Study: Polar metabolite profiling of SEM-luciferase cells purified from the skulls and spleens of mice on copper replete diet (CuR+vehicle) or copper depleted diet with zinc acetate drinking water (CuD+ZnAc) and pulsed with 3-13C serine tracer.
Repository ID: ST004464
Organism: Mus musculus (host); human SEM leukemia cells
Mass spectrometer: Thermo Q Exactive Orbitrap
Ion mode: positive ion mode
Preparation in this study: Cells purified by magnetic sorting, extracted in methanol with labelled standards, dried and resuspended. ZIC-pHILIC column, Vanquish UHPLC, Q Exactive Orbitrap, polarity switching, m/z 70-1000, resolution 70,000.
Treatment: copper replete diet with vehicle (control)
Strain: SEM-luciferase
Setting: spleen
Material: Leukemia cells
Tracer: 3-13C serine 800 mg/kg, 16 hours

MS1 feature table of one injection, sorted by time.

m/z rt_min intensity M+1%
210.059 8.04 4.6e5 -
405.078 8.04 3.0e5 -
147.068 8.04 2.5e5 -
131.085 8.04 1.4e5 -
270.046 8.06 2.7e5 -
168.157 8.06 2.6e5 -
292.104 8.06 2.2e5 -
207.046 8.06 2.1e5 -
147.086 8.06 2.0e5 -
396.092 8.06 1.4e5 -
174.075 8.06 1.4e5 -
279.062 8.06 1.2e5 -
317.035 8.06 1.1e5 -
130.044 8.07 3.9e5 -
399.011 8.07 3.5e5 -
449.025 8.07 3.4e5 -
419.088 8.07 3.0e5 -
231.094 8.07 3.0e5 -
305.038 8.07 2.4e5 -
289.044 8.07 2.3e5 -
132.101 8.07 2.1e5 -
454.093 8.07 1.8e5 -
112.086 8.07 1.8e5 -
208.043 8.07 1.2e5 -
329.034 8.07 1.1e5 -
72.050 8.07 9.9e4 -
147.123 8.09 2.4e5 -
189.030 8.09 2.3e5 -
149.999 8.09 2.3e5 -
113.070 8.09 1.8e5 -
538.987 8.09 1.7e5 -
321.079 8.09 1.7e5 -
130.088 8.09 1.3e5 -
409.055 8.09 1.1e5 -
127.021 8.11 5.7e5 -
273.011 8.11 4.0e5 -
333.051 8.11 3.9e5 -
278.078 8.11 3.7e5 -
376.033 8.11 2.5e5 -
501.036 8.11 2.4e5 -
